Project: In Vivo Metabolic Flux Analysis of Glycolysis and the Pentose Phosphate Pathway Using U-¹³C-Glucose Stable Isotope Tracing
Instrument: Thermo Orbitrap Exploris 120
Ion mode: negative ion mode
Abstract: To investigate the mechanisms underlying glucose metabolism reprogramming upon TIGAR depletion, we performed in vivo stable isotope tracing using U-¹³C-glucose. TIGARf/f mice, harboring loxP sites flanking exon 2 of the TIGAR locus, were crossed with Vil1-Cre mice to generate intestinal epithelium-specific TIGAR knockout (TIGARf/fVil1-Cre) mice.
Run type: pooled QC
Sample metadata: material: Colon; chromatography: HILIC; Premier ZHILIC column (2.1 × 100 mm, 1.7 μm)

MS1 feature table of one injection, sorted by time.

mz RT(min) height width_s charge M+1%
100.9336 2.79 7.2e5 4 - -
190.0519 2.79 5.8e5 1 - -
173.9626 2.79 5.6e5 4 - -
316.1210 2.79 4.7e5 3 - -
330.1171 2.79 4.0e5 3 - -
381.9250 2.79 2.9e5 5 - -
114.0244 2.79 2.9e5 5 - -
243.9680 2.80 1.0e6 5 - -
293.0335 2.80 7.6e5 2 - -
233.9580 2.80 6.1e5 4 - -
201.0381 2.81 2.3e6 4 1 10
202.0788 2.81 2.1e6 3 1 18
318.0287 2.81 1.6e6 4 1 8
307.0348 2.81 1.5e6 4 - -
115.0207 2.81 1.1e6 5 - -
200.0612 2.81 7.3e5 4 - -
130.0510 2.81 5.4e5 3 - -
146.0823 2.81 5.0e5 3 - -
201.0710 2.81 4.1e5 3 - -
236.9768 2.81 4.0e5 69 - -
222.0119 2.81 3.8e5 3 - -
174.9547 2.81 3.2e5 5 - -
346.9893 2.81 2.7e5 4 - -
325.0076 2.81 2.7e5 3 - -
453.9838 2.81 2.6e5 4 - -
203.0866 2.81 9.7e5 3 - -
217.0120 2.81 5.5e5 5 - -
168.8362 2.82 4.1e5 4 - -
104.0434 2.82 3.4e5 3 - -
173.0091 2.82 6.1e5 1 - -
326.0054 2.82 4.0e5 5 - -
217.0030 2.83 1.1e6 3 - -
277.0242 2.83 1.1e6 6 - -
270.9754 2.83 5.5e5 4 - -
181.9186 2.83 4.0e5 5 - -
173.0091 2.84 9.7e5 8 - -
256.0593 2.84 5.6e5 3 - -
171.9469 2.84 5.4e5 2 - -
99.0088 2.84 5.0e5 6 - -
310.1144 2.85 4.5e5 4 - -
129.0194 2.86 1.6e6 6 1 7
142.9986 2.86 1.1e6 2 1 6
247.0459 2.86 9.8e5 2 1 10
124.9914 2.86 9.6e5 1 - -
205.9631 2.86 7.6e5 15 - -
204.9652 2.86 4.0e5 15 - -
698.3717 2.87 4.0e5 3 1 37
223.0395 2.87 8.2e5 3 - -
179.0561 2.87 4.3e5 2 - -
157.0618 2.88 2.6e5 1 - -
668.3612 2.88 3.7e5 3 1 38
168.9894 2.88 3.6e5 5 - -
312.1300 2.89 7.8e5 3 1 16
399.1508 2.89 7.4e5 4 1 20
269.0878 2.89 2.6e5 4 - -
179.0561 2.89 5.8e5 1 - -
157.0619 2.90 7.1e5 2 1 9
141.0169 2.90 7.1e5 3 - -
113.0721 2.90 4.8e5 2 1 8
184.0727 2.90 4.7e5 2 1 12
241.0466 2.90 4.0e5 2 1 14
74.0247 2.90 2.8e5 2 - -
258.0750 2.91 1.1e6 2 1 8
187.0420 2.91 6.8e5 2 - -
171.9469 2.91 6.0e5 4 - -
345.0957 2.91 4.9e5 3 1 14
119.0350 2.91 3.1e5 6 - -
247.0136 2.91 7.0e5 16 1 10
209.0667 2.91 4.2e5 4 1 10
101.0244 2.91 3.4e5 4 - -
245.0434 2.92 2.8e5 3 - -
191.0197 2.92 5.6e5 2 - -
215.0328 2.92 5.2e5 4 1 9
256.0593 2.92 4.5e5 4 1 10
168.8362 2.93 3.2e5 1 - -
117.9287 2.93 3.1e5 2 - -
309.1127 2.93 1.2e6 2 - -
73.0295 2.93 1.9e6 2 1 4
282.0289 2.93 5.9e5 2 1 11
402.1172 2.94 1.1e6 3 1 19
429.1362 2.94 6.6e5 2 1 14
90.0277 2.94 5.9e5 4 - -
158.9391 2.95 1.1e6 28 1 3
174.8290 2.95 3.4e5 6 - -
141.0170 2.95 7.0e5 2 - -
191.9838 2.95 4.4e5 7 1 6
129.0194 2.96 5.7e5 2 - -
117.9287 2.97 4.8e5 12 - -
168.8363 2.98 9.3e5 6 - -
163.8403 2.98 4.1e5 6 - -
139.9845 2.98 3.9e5 1 - -
170.8332 2.98 1.5e6 6 1 6
141.0169 2.98 8.6e5 5 - -
165.8373 2.98 4.5e5 5 - -
116.0353 2.98 3.1e5 2 - -
160.0615 2.99 4.9e5 2 1 9
393.9627 2.99 3.3e5 7 - -
211.9292 2.99 2.8e5 8 - -
191.9838 3.00 4.5e5 8 - -
194.9058 3.00 1.3e6 11 - -
182.0129 3.00 3.1e5 2 - -
268.8555 3.01 3.6e5 2 - -
160.9355 3.02 3.3e5 18 - -
129.0194 3.02 7.3e5 3 - -
173.0091 3.02 5.2e5 3 - -
199.0377 3.03 4.3e5 2 - -
128.0717 3.03 2.7e5 3 - -
141.0171 3.04 7.5e5 1 - -
173.0091 3.04 6.7e5 5 - -
274.0609 3.05 1.3e6 4 1 10
265.1479 3.05 7.7e5 6 1 18
233.0104 3.05 3.9e5 5 - -
331.1188 3.05 2.9e5 3 1 14
244.9426 3.05 1.7e6 4 1 6
208.9659 3.05 5.4e5 4 1 5
99.0088 3.05 5.0e5 11 - -
198.0748 3.05 4.3e5 5 1 11
142.9986 3.05 4.2e5 7 - -
119.0350 3.05 3.9e5 4 - -
263.0209 3.05 3.6e5 4 1 14
292.0337 3.05 2.7e5 6 1 14
350.0893 3.06 1.9e6 3 1 15
349.0914 3.06 4.1e5 3 - -
232.0125 3.06 3.7e5 5 - -
100.9336 3.06 3.0e5 4 - -
87.0087 3.06 2.7e5 8 - -
293.0316 3.06 1.1e6 5 1 11
326.0450 3.06 1.1e6 3 1 8
129.0194 3.06 9.2e5 1 - -
268.9871 3.06 5.0e5 5 1 10
289.0704 3.06 4.0e5 3 1 12
251.0209 3.06 3.8e5 5 - -
170.9969 3.07 3.1e5 3 - -
168.9894 3.07 3.0e5 7 - -
142.9986 3.08 3.3e5 1 1 10
256.0593 3.10 1.3e6 6 - -
258.0564 3.10 4.7e5 6 1 13
209.0238 3.10 4.4e5 2 1 6
162.0560 3.11 7.6e5 1 - -
103.0401 3.11 7.5e5 3 - -
173.0091 3.11 6.3e5 4 - -
253.0595 3.11 2.6e5 6 - -
328.0453 3.12 1.7e6 2 1 11
314.0188 3.12 6.0e5 2 1 7
142.9986 3.12 3.8e5 3 - -
211.0282 3.12 3.0e5 2 - -
154.9474 3.12 2.6e5 4 - -
162.0561 3.12 8.9e5 2 1 8
174.0170 3.13 6.0e5 2 1 11
288.9657 3.14 4.5e5 2 - -
130.0510 3.14 4.2e5 2 - -
141.0169 3.15 1.0e6 7 - -
191.9838 3.15 4.2e5 2 - -
170.8332 3.16 1.3e6 4 1 6
393.9627 3.16 3.9e5 4 1 9
211.9292 3.16 3.1e5 6 - -
168.8362 3.17 8.1e5 3 - -
117.9287 3.17 4.7e5 3 - -
374.9922 3.17 3.3e5 4 - -
201.0255 3.17 3.1e5 13 - -
174.8290 3.17 2.8e5 3 - -
173.0091 3.18 5.5e5 1 - -
343.0724 3.18 9.3e5 2 1 23
87.0087 3.18 4.7e5 2 - -
142.9986 3.19 4.8e5 2 - -
296.0082 3.20 1.8e6 3 1 9
87.0087 3.20 6.8e5 3 - -
191.0197 3.21 5.5e5 3 - -
314.0188 3.21 4.6e5 2 1 8
350.1092 3.21 2.4e6 4 1 17
165.0339 3.21 1.8e6 1 - -
247.9229 3.21 5.3e5 4 1 8
249.0053 3.21 2.7e5 5 - -
346.0580 3.21 2.4e6 3 1 13
99.0088 3.21 7.2e5 7 1 6
115.0594 3.21 6.9e5 3 1 8
345.0601 3.21 5.7e5 3 - -
119.0350 3.21 4.1e5 4 - -
196.0591 3.21 3.7e5 4 - -
401.1001 3.21 3.2e5 2 1 17
272.0453 3.22 1.4e6 4 1 12
291.0159 3.22 8.9e5 5 - -
253.0500 3.22 5.1e5 3 - -
266.9714 3.22 4.6e5 5 1 11
206.9502 3.22 3.8e5 4 1 10
321.0158 3.22 3.7e5 3 - -
246.9210 3.22 2.7e5 4 - -
229.9968 3.22 2.5e5 5 - -
173.0091 3.22 8.2e5 4 - -
249.9199 3.22 5.6e5 4 - -
285.0391 3.22 4.2e5 3 - -
190.0437 3.23 1.0e6 1 1 4
174.0170 3.24 7.2e5 3 1 7
99.0087 3.24 6.7e5 1 - -
288.9657 3.24 2.7e5 4 1 19
290.0180 3.24 2.6e5 5 1 13
217.0830 3.24 3.0e5 3 1 13
141.0169 3.26 9.0e5 6 - -
174.9925 3.26 2.6e5 12 - -
163.0400 3.27 4.3e5 1 1 13
